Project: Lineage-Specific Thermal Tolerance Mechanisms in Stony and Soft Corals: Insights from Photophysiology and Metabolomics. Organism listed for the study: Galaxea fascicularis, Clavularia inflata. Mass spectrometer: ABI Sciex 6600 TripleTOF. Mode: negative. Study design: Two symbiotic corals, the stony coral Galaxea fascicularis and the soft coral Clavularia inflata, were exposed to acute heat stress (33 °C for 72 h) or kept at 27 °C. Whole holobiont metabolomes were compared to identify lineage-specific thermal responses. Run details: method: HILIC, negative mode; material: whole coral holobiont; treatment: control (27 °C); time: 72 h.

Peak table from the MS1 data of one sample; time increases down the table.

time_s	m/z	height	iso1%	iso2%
1	99.925	1.6e4	-	-
10	316.919	3.4e3	-	-
12	94.981	1.4e4	-	-
13	485.140	2.7e3	21	-
13	63.993	2.5e3	-	-
13	289.086	1.1e4	-	-
14	249.975	3.7e4	-	-
14	317.081	2.3e3	-	-
15	96.960	5.1e3	-	-
16	135.044	1.9e3	-	-
18	409.107	1.1e4	25	-
18	61.798	1.9e3	-	-
20	502.848	2.3e3	-	-
21	413.892	3.9e4	27	-
21	414.890	3.9e4	-	-
21	650.962	3.1e4	-	-
21	412.893	2.7e4	-	-
21	321.002	2.1e4	-	-
21	350.983	2.0e4	-	-
21	349.981	1.9e4	-	-
21	387.937	1.9e4	22	-
21	322.000	1.6e4	-	-
21	698.956	1.5e4	-	-
21	700.954	1.4e4	-	-
21	383.445	1.3e4	-	-
21	370.959	1.2e4	-	-
21	320.002	1.2e4	-	-
21	339.088	1.1e4	-	-
21	213.055	1.1e4	-	-
21	348.981	9.7e3	-	-
21	351.983	9.7e3	-	-
21	416.887	9.4e3	-	-
21	607.033	9.3e3	-	-
21	621.001	9.0e3	-	-
21	618.997	9.0e3	-	-
21	411.894	8.7e3	-	-
21	374.970	8.4e3	-	-
21	415.392	7.5e3	-	-
21	373.971	7.2e3	-	-
21	702.954	7.1e3	-	-
21	605.038	7.0e3	-	-
21	696.956	7.0e3	-	-
21	391.948	6.1e3	-	-
21	616.992	6.0e3	-	-
21	609.029	5.5e3	-	-
21	688.935	5.4e3	-	-
21	790.876	5.2e3	-	-
21	664.992	4.9e3	-	-
21	623.000	4.6e3	-	-
21	390.949	4.4e3	-	-
21	321.502	3.9e3	-	-
21	497.847	3.8e3	-	-
21	496.849	3.7e3	-	-
21	734.915	3.4e3	-	-
22	415.889	2.0e4	-	-
22	283.067	9.5e3	-	-
22	334.058	7.1e3	-	-
22	583.167	3.4e4	42	27
22	514.145	2.5e4	31	-
22	199.017	2.2e4	-	-
22	427.124	2.1e4	39	-
22	748.245	2.0e4	-	-
22	611.198	2.0e4	41	-
22	393.857	1.9e4	-	-
22	383.092	1.9e4	-	-
22	200.056	1.8e4	-	-
22	664.066	1.7e4	-	-
22	518.176	1.5e4	37	-
22	597.214	1.4e4	-	-
22	392.859	1.4e4	-	-
22	98.949	1.3e4	-	-
22	255.044	1.2e4	-	-
22	234.331	1.2e4	-	-
22	302.077	1.2e4	-	-
22	752.241	9.9e3	-	-
22	569.151	9.7e3	-	-
22	437.041	8.6e3	-	-
22	406.125	8.5e3	-	-
22	435.043	8.4e3	-	-
22	655.224	8.2e3	-	-
22	563.053	8.0e3	-	-
22	207.042	7.6e3	-	-
22	286.083	7.2e3	-	-
22	708.214	6.9e3	-	-
22	736.243	6.1e3	-	-
22	565.051	4.8e3	-	-
23	601.447	3.8e4	-	-
23	486.153	3.8e4	-	-
23	207.069	3.2e4	-	-
23	571.402	3.1e4	-	-
23	533.387	3.0e4	-	-
23	223.071	3.0e4	-	-
23	587.397	2.3e4	-	-
23	509.327	2.2e4	-	-
23	394.126	1.9e4	-	-
23	429.139	1.9e4	-	-
23	517.354	1.8e4	-	-
23	95.978	1.8e4	-	-
23	845.649	1.8e4	-	-
23	692.121	1.8e4	-	-
23	801.626	1.7e4	-	-
23	861.648	1.7e4	-	-
23	390.128	1.7e4	-	-
23	156.066	1.6e4	-	-
23	348.067	1.6e4	-	-
23	226.018	1.6e4	-	-
23	817.620	1.5e4	-	-
23	363.117	1.5e4	-	-
23	171.023	1.4e4	-	-
23	445.124	1.4e4	-	-
23	773.592	1.3e4	-	-
23	269.077	1.3e4	-	-
23	109.004	1.2e4	-	-
23	488.163	1.2e4	-	-
23	219.038	1.2e4	-	-
23	889.676	1.1e4	-	-
23	379.115	1.1e4	-	-
23	225.033	1.1e4	-	-
23	150.948	1.0e4	-	-
23	316.092	1.0e4	-	-
23	498.150	9.8e3	-	-
23	554.187	9.7e3	-	-
23	537.170	9.1e3	-	-
23	671.219	9.0e3	56	-
23	685.349	8.8e3	-	-
23	595.202	8.5e3	-	-
23	389.098	8.1e3	-	-
23	587.172	7.6e3	-	-
23	424.132	7.4e3	-	-
23	744.350	6.9e3	-	-
23	426.128	6.8e3	-	-
23	623.197	6.6e3	-	-
23	195.021	6.4e3	-	-
23	224.056	6.1e3	-	-
23	641.206	6.0e3	-	-
23	373.102	5.9e3	-	-
23	459.152	5.7e3	-	-
23	601.212	5.5e3	-	-
23	402.128	5.3e3	-	-
23	443.153	5.3e3	-	-
23	344.091	4.7e3	-	-
23	405.129	4.4e3	-	-
23	388.114	4.0e3	-	-
23	306.062	3.4e3	-	-
24	649.474	2.8e4	29	-
24	415.186	2.4e4	-	-
24	472.170	2.2e4	-	-
24	182.045	2.0e4	-	-
24	251.066	1.9e4	-	-
24	367.105	1.7e4	-	-
24	683.452	1.3e4	-	-
24	191.045	1.1e4	-	-
24	455.155	6.9e3	-	-
24	292.168	6.8e3	-	-
24	346.105	6.6e3	-	-
24	246.112	3.5e3	-	-
24	705.495	2.5e4	32	-
24	493.333	1.3e4	37	-
24	112.004	7.8e3	-	-
24	279.161	5.8e3	-	-
24	349.101	5.7e3	-	-
24	508.177	5.3e3	-	-
24	262.108	4.6e3	-	-
24	170.045	3.5e3	-	-
25	298.002	3.5e4	-	-
25	337.204	3.1e4	-	-
25	291.162	1.9e4	-	-
25	631.430	1.6e4	34	-
25	583.331	1.5e4	-	-
25	477.304	1.3e4	-	-
25	491.319	1.2e4	-	-
25	581.316	1.1e4	-	-
25	290.155	9.7e3	-	-
25	637.311	9.6e3	-	-
25	264.310	8.1e3	-	-
25	283.649	7.5e3	-	-
25	417.138	7.3e3	-	-
25	219.041	7.2e3	-	-
25	544.155	6.8e3	-	-
25	456.141	5.6e3	-	-
25	407.107	5.1e3	-	-
25	703.479	4.4e3	-	-
25	328.129	3.6e3	-	-
26	641.421	3.4e4	39	-
26	421.123	3.4e4	23	-
26	695.475	3.3e4	42	-
26	637.394	3.2e4	40	-
26	665.423	3.1e4	-	-
26	627.404	3.0e4	41	25
26	284.154	2.3e4	20	-
26	613.391	2.3e4	37	-
26	603.408	2.2e4	-	-
26	567.301	2.1e4	-	-
26	569.314	2.0e4	-	-
26	539.268	2.0e4	-	-
26	223.100	1.9e4	-	-
26	479.283	1.7e4	-	-
26	365.162	1.6e4	-	-
26	173.045	1.6e4	-	-
26	751.535	1.3e4	-	-
26	721.490	1.3e4	-	-
26	381.231	1.3e4	-	-
26	475.344	1.1e4	-	-
26	473.328	1.1e4	-	-
26	270.137	1.0e4	-	-
26	669.453	8.6e3	-	-
26	541.283	8.3e3	-	-
26	263.131	6.3e3	-	-
26	190.069	5.9e3	-	-
26	537.360	5.7e3	-	-
26	375.082	5.1e3	-	-
26	348.898	4.8e3	-	-
26	369.876	4.7e3	-	-
26	899.430	4.6e3	-	-
26	157.900	4.5e3	-	-
26	271.072	4.3e3	-	-
26	295.093	3.4e3	-	-
26	254.093	3.3e3	-	-
26	269.131	2.1e4	25	-
26	178.879	1.5e4	-	-
26	767.531	9.2e3	-	-
26	214.071	9.0e3	-	-
26	180.877	8.8e3	-	-
26	423.012	8.2e3	-	-
26	307.156	8.1e3	-	-
26	575.266	7.0e3	-	-
26	337.129	6.0e3	-	-
26	656.443	5.9e3	-	-
26	425.255	5.8e3	-	-
26	330.107	5.8e3	-	-
26	589.238	4.5e3	-	-
27	560.873	2.3e4	-	-
27	440.803	2.1e4	-	-
27	279.124	1.3e4	-	-
27	209.084	9.6e3	-	-
27	469.281	9.4e3	-	-
27	242.854	8.9e3	-	-
27	562.871	8.7e3	-	-
27	318.736	8.3e3	-	-
27	311.783	8.0e3	-	-
27	739.501	7.9e3	-	-
27	471.940	6.0e3	-	-
27	347.122	5.8e3	-	-
28	631.252	3.6e4	-	-
28	285.018	3.2e4	-	-
28	515.129	2.2e4	-	-
28	417.208	2.0e4	-	-
28	316.738	1.9e4	69	-
28	380.712	1.4e4	-	-
28	754.218	1.3e4	-	-
28	275.102	1.2e4	-	-
28	583.434	1.1e4	-	-
28	299.079	7.7e3	-	-
28	503.192	6.4e3	-	-
28	320.043	5.6e3	-	-
28	811.274	4.8e3	-	-
28	697.166	3.8e4	-	-
28	647.246	3.8e4	-	-
28	441.250	3.5e4	-	-
28	310.176	2.9e4	-	-
28	275.022	2.5e4	-	-
28	203.081	2.4e4	-	-
28	677.270	2.2e4	-	-
28	555.405	2.0e4	-	-
28	691.283	1.9e4	-	-
28	785.213	1.8e4	-	-
28	241.082	1.6e4	-	-
28	585.451	1.6e4	-	-
28	272.059	1.3e4	-	-
28	301.082	1.1e4	-	-
28	308.123	1.1e4	-	-
28	481.296	1.0e4	-	-
28	248.079	1.0e4	-	-
28	199.880	9.9e3	-	-
28	244.065	9.3e3	-	-
28	226.829	9.0e3	-	-
28	151.999	8.2e3	-	-
28	220.061	8.0e3	-	-
28	654.445	6.3e3	-	-
28	175.051	5.7e3	-	-
28	306.027	5.3e3	-	-
28	105.045	5.3e3	-	-
28	98.024	5.1e3	-	-
28	453.069	4.5e3	-	-
28	295.065	4.1e3	-	-
29	216.065	3.4e4	-	-
29	365.098	3.1e4	-	-
29	275.067	1.6e4	-	-
29	317.044	1.6e4	-	-
29	485.277	1.6e4	-	-
29	136.999	8.9e3	-	-
29	197.062	7.1e3	-	-
29	657.415	6.3e3	-	-
29	139.039	5.2e3	-	-
29	174.055	4.9e3	-	-
29	495.277	4.8e3	-	-
29	215.837	4.7e3	-	-
29	258.075	4.5e3	-	-
30	289.084	3.9e4	-	-
30	165.030	3.6e4	-	-
30	405.093	3.5e4	-	-
30	251.097	3.1e4	-	-
30	231.070	2.8e4	-	-
30	290.067	2.3e4	-	-
30	273.087	2.1e4	-	-
30	105.009	1.7e4	-	-
30	232.062	1.5e4	-	-
30	243.075	1.4e4	-	-
30	259.071	8.2e3	-	-
30	383.073	7.3e3	-	-
30	171.055	6.1e3	-	-
30	626.127	3.8e4	-	-
30	600.147	3.3e4	-	-
30	129.055	1.6e4	-	-
30	138.019	1.4e4	-	-
30	322.140	1.4e4	-	-
30	346.773	1.2e4	-	-
30	459.149	1.1e4	-	-
30	688.245	1.0e4	-	-
30	114.936	8.1e3	-	-
31	119.025	2.8e4	-	-
31	153.042	2.6e4	-	-
31	136.003	2.6e4	-	-
31	463.100	2.5e4	-	-
31	339.161	2.1e4	-	-
31	239.094	1.8e4	-	-
31	149.035	1.7e4	-	-
31	255.232	1.6e4	-	-
31	96.008	1.1e4	-	-
31	194.045	8.9e3	-	-
32	210.075	3.7e4	-	-
32	669.214	3.5e4	-	-
32	165.066	3.3e4	-	-
32	491.096	3.1e4	-	-
32	434.028	2.3e4	-	-
32	109.942	1.7e4	-	-
32	159.057	1.6e4	-	-
32	122.024	1.3e4	-	-
32	263.022	1.3e4	-	-
32	588.425	3.9e4	-	-
32	233.056	3.8e4	-	-
32	261.007	2.8e4	-	-
32	137.940	2.5e4	-	-
32	383.109	1.8e4	-	-
32	196.975	1.0e4	-	-
33	698.262	3.9e4	-	-
33	151.051	2.7e4	-	-
33	401.144	2.2e4	-	-
34	366.095	3.3e4	-	-
34	338.055	3.6e4	-	-
34	328.060	3.1e4	-	-
34	195.040	3.1e4	-	-
34	410.120	2.3e4	-	-
34	355.157	1.9e4	-	-
34	265.081	1.3e4	-	-
35	322.163	3.5e4	-	-
35	137.024	2.3e4	-	-
35	141.046	2.1e4	-	-
36	332.090	3.8e4	-	-
36	565.241	2.8e4	-	-
36	320.088	2.1e4	-	-
36	292.130	2.1e4	-	-
37	258.061	3.9e4	-	-
37	236.093	3.9e4	-	-
37	264.095	3.5e4	-	-
37	194.045	2.7e4	-	-
37	199.061	2.6e4	-	-
38	208.061	3.8e4	-	-
38	224.091	3.6e4	-	-
38	286.092	3.5e4	-	-
38	447.117	3.2e4	-	-
38	273.087	3.1e4	-	-
39	98.025	3.6e4	-	-
39	97.029	3.0e4	-	-
39	397.124	2.5e4	-	-
39	336.085	2.4e4	-	-
39	115.040	1.3e4	-	-
40	590.208	2.2e4	-	-
40	818.582	2.1e4	-	-
40	485.274	1.5e4	-	-
40	878.617	1.1e4	-	-
40	549.327	9.7e3	-	-
40	487.289	9.4e3	-	-
40	594.508	4.9e3	-	-
40	280.263	2.8e4	-	-
40	671.512	2.8e4	41	-
40	778.573	2.5e4	51	-
40	959.566	2.2e4	-	-
40	912.582	2.0e4	68	-
40	909.559	2.0e4	-	-
40	846.608	2.0e4	42	-
40	993.553	1.2e4	-	-
40	934.573	1.0e4	-	-
40	951.549	9.9e3	81	-
40	892.604	9.9e3	-	-
40	777.561	8.4e3	-	-
40	994.544	8.0e3	-	-
40	894.615	7.6e3	-	-
40	534.486	6.9e3	-	-
40	873.636	6.6e3	-	-
